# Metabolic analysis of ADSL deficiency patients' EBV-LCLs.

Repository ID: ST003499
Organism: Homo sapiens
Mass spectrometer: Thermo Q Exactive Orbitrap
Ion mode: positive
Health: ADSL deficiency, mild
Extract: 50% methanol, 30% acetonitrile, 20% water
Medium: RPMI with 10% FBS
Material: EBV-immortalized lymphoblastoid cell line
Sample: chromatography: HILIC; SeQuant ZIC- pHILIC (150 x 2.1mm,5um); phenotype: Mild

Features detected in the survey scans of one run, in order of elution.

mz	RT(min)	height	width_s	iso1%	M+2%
119.040	20.32	1.5e5	116	-	-
140.972	20.32	1.4e5	156	-	-
125.038	20.32	1.2e5	116	-	-
215.094	20.32	1.2e5	180	-	-
215.164	20.32	1.1e5	175	-	-
116.002	20.32	9.9e4	83	-	-
124.041	20.32	9.7e4	64	-	-
260.880	20.32	8.0e4	125	-	-
149.117	20.34	2.6e5	340	-	-
162.984	20.34	1.4e5	158	-	-
152.128	20.34	1.0e5	185	-	-
242.914	20.34	9.9e4	170	-	-
236.073	20.45	2.7e5	63	-	-
143.040	20.47	3.7e5	153	-	-
98.984	20.49	4.0e5	15	-	-
180.964	20.49	9.3e4	94	-	-
139.050	20.49	8.2e4	13	-	-
212.062	20.51	9.7e4	28	-	-
275.104	20.56	1.4e5	60	-	-
445.165	20.58	2.2e5	50	-	-
212.081	20.58	8.2e4	36	-	-
212.128	20.60	1.1e5	10	-	-
212.109	20.64	8.7e4	45	-	-
216.066	20.68	4.6e5	93	-	-
235.080	20.68	4.1e5	77	-	-
136.950	20.68	1.9e5	161	-	-
165.068	20.68	9.3e4	148	-	-
193.095	20.71	4.3e5	32	-	-
182.024	20.71	1.3e5	116	-	-
315.158	20.81	1.1e5	54	-	-
212.103	20.94	1.7e5	57	-	-
98.984	20.96	4.1e5	23	-	-
214.099	21.02	2.5e5	199	-	-
162.076	21.02	1.2e5	55	-	-
240.171	21.02	9.1e4	18	-	-
171.138	21.02	8.3e4	36	-	-
370.233	21.02	8.0e4	13	-	-
213.094	21.05	1.9e5	170	-	-
212.086	21.07	2.1e5	162	-	-
348.029	21.07	1.7e5	244	-	-
180.159	21.09	1.9e5	358	-	-
236.113	21.09	1.9e5	194	-	-
174.076	21.09	1.2e5	73	-	-
570.457	21.09	1.2e5	17	-	-
238.144	21.09	9.4e4	40	-	-
709.933	21.09	8.5e4	15	-	-
98.984	21.11	5.0e5	10	-	-
212.106	21.11	2.6e5	140	-	-
212.085	21.11	2.4e5	131	-	-
468.390	21.11	2.0e5	13	-	-
134.081	21.11	1.3e5	227	-	-
512.416	21.11	1.2e5	11	-	-
141.091	21.11	1.0e5	51	-	-
207.138	21.11	8.8e4	56	-	-
169.086	21.11	8.2e4	260	-	-
343.295	21.11	7.9e4	14	-	-
286.201	21.13	1.3e5	54	-	-
406.222	21.13	1.2e5	19	-	-
156.113	21.13	8.3e4	116	-	-
109.065	21.13	8.0e4	73	-	-
424.363	21.15	2.7e5	13	-	-
526.431	21.15	2.1e5	14	-	-
540.447	21.15	1.4e5	15	-	-
318.264	21.15	1.3e5	46	-	-
366.227	21.15	8.4e4	33	-	-
247.129	21.15	8.1e4	166	-	-
482.405	21.17	3.4e5	14	31	-
225.148	21.17	1.4e5	43	-	-
214.144	21.17	9.4e4	71	-	-
211.169	21.17	8.1e4	20	-	-
338.196	21.17	7.9e4	25	-	-
496.421	21.19	2.3e5	13	29	-
316.188	21.19	2.0e5	17	-	-
267.159	21.19	1.5e5	46	-	-
284.186	21.19	1.2e5	50	-	-
211.133	21.19	1.1e5	45	-	-
282.170	21.19	9.5e4	73	-	-
330.217	21.19	9.5e4	23	-	-
226.144	21.19	8.5e4	55	-	-
346.032	21.21	4.7e5	260	-	-
438.379	21.21	4.7e5	14	31	-
452.395	21.21	3.1e5	13	31	-
256.175	21.21	2.1e5	19	-	-
144.066	21.21	1.6e5	79	-	-
251.164	21.21	1.6e5	31	-	-
196.080	21.21	1.5e5	183	-	-
209.154	21.21	1.1e5	40	-	-
249.149	21.21	1.1e5	38	-	-
193.122	21.21	8.3e4	28	-	-
283.154	21.21	8.1e4	45	-	-
394.353	21.24	5.8e5	13	21	-
344.035	21.24	4.8e5	272	-	-
197.117	21.24	3.0e5	42	-	-
195.088	21.24	2.7e5	213	-	-
380.337	21.24	2.0e5	14	-	-
251.175	21.24	1.9e5	36	-	-
218.110	21.24	1.6e5	200	-	-
237.148	21.24	1.3e5	43	-	-
223.133	21.24	1.2e5	41	-	-
313.191	21.24	1.2e5	15	-	-
220.133	21.24	1.2e5	27	-	-
185.117	21.24	1.1e5	51	-	-
221.154	21.24	1.0e5	26	-	-
233.154	21.24	9.9e4	41	-	-
256.154	21.24	9.5e4	47	-	-
175.108	21.24	9.2e4	88	-	-
239.164	21.24	8.8e4	45	-	-
191.164	21.24	8.8e4	96	-	-
302.196	21.24	8.3e4	28	-	-
269.175	21.24	8.1e4	34	-	-
352.212	21.24	8.0e4	36	-	-
237.196	21.26	1.8e5	37	-	-
173.081	21.26	1.4e5	116	-	-
179.107	21.26	1.4e5	106	-	-
139.050	21.26	1.3e5	23	-	-
130.967	21.26	1.1e5	64	-	-
109.101	21.26	1.0e5	61	-	-
266.175	21.26	1.0e5	29	-	-
253.143	21.26	1.0e5	65	-	-
307.190	21.26	9.7e4	38	-	-
310.201	21.26	9.7e4	31	-	-
254.175	21.26	8.9e4	65	-	-
212.165	21.26	8.9e4	18	-	-
198.149	21.26	8.6e4	28	-	-
268.104	21.26	8.2e4	116	-	-
408.368	21.28	3.5e5	14	22	-
288.253	21.28	2.6e5	15	-	-
336.311	21.28	1.7e5	13	-	-
320.243	21.28	1.7e5	263	-	-
235.169	21.28	1.3e5	45	-	-
224.164	21.28	1.2e5	31	-	-
252.159	21.28	1.0e5	60	-	-
265.143	21.28	1.0e5	51	-	-
293.174	21.28	9.4e4	43	-	-
220.118	21.28	8.8e4	184	-	-
183.113	21.28	8.4e4	162	-	-
98.984	21.30	5.0e5	17	-	-
350.326	21.30	3.7e5	15	22	-
230.248	21.30	1.4e5	15	-	-
89.060	21.30	8.6e4	190	-	-
268.191	21.30	8.2e4	46	-	-
210.113	21.30	7.9e4	96	-	-
335.222	21.30	7.8e4	9	-	-
226.180	21.32	8.6e4	130	-	-
364.342	21.34	2.8e5	13	-	-
181.122	21.34	1.7e5	36	-	-
172.170	21.34	8.7e4	22	-	-
149.023	21.36	5.9e5	66	-	-
139.050	21.36	1.5e5	19	-	-
306.300	21.36	1.5e5	14	-	-
215.023	21.36	1.1e5	78	-	-
241.144	21.36	9.5e4	72	-	-
247.227	21.36	8.1e4	28	-	-
250.119	21.36	8.1e4	20	-	-
208.170	21.39	1.5e5	20	-	-
239.128	21.39	1.0e5	55	-	-
192.138	21.39	1.0e5	47	-	-
195.138	21.39	9.7e4	56	-	-
107.070	21.41	1.7e5	89	-	-
200.201	21.41	1.6e5	26	-	-
301.141	21.41	1.3e5	22	-	-
290.186	21.41	1.0e5	17	-	-
238.180	21.41	9.0e4	38	-	-
151.112	21.41	8.4e4	142	-	-
292.285	21.41	8.1e4	11	-	-
205.086	21.43	1.0e5	47	-	-
240.159	21.43	9.4e4	97	-	-
182.081	21.43	8.6e4	170	-	-
247.128	21.49	8.1e4	120	-	-
272.258	21.51	8.1e4	13	-	-
99.067	21.53	8.7e4	101	-	-
220.169	21.56	1.8e5	20	-	-
247.180	21.56	7.9e4	18	-	-
98.984	21.58	4.2e5	22	-	-
212.106	21.58	1.6e5	110	-	-
139.123	21.64	9.5e4	42	-	-
250.988	21.70	2.2e5	41	-	-
181.170	21.79	1.9e5	22	-	-
85.051	21.79	1.2e5	106	-	-
244.118	21.79	8.2e4	108	-	-
212.064	21.81	7.8e4	51	-	-
139.050	21.85	1.5e5	31	-	-
288.290	21.85	1.3e5	32	-	-
680.480	21.85	8.8e4	66	-	-
195.186	21.88	8.6e4	27	-	-
237.232	21.94	8.0e4	15	-	-
98.984	22.02	3.9e5	18	-	-
151.033	22.05	8.9e5	34	-	-
212.087	22.05	1.4e5	23	-	-
241.144	22.13	7.9e4	177	-	-
98.984	22.19	4.3e5	20	-	-
139.050	22.19	1.2e5	10	-	-
211.108	22.19	7.9e4	88	-	-
168.066	22.32	8.0e4	115	-	-
178.107	22.38	8.2e4	112	-	-
139.050	22.43	1.2e5	22	-	-
212.087	22.51	1.1e5	20	-	-
160.181	22.53	2.1e5	6	-	-
147.076	22.53	1.1e5	8	-	-
162.112	22.53	9.3e4	87	-	-
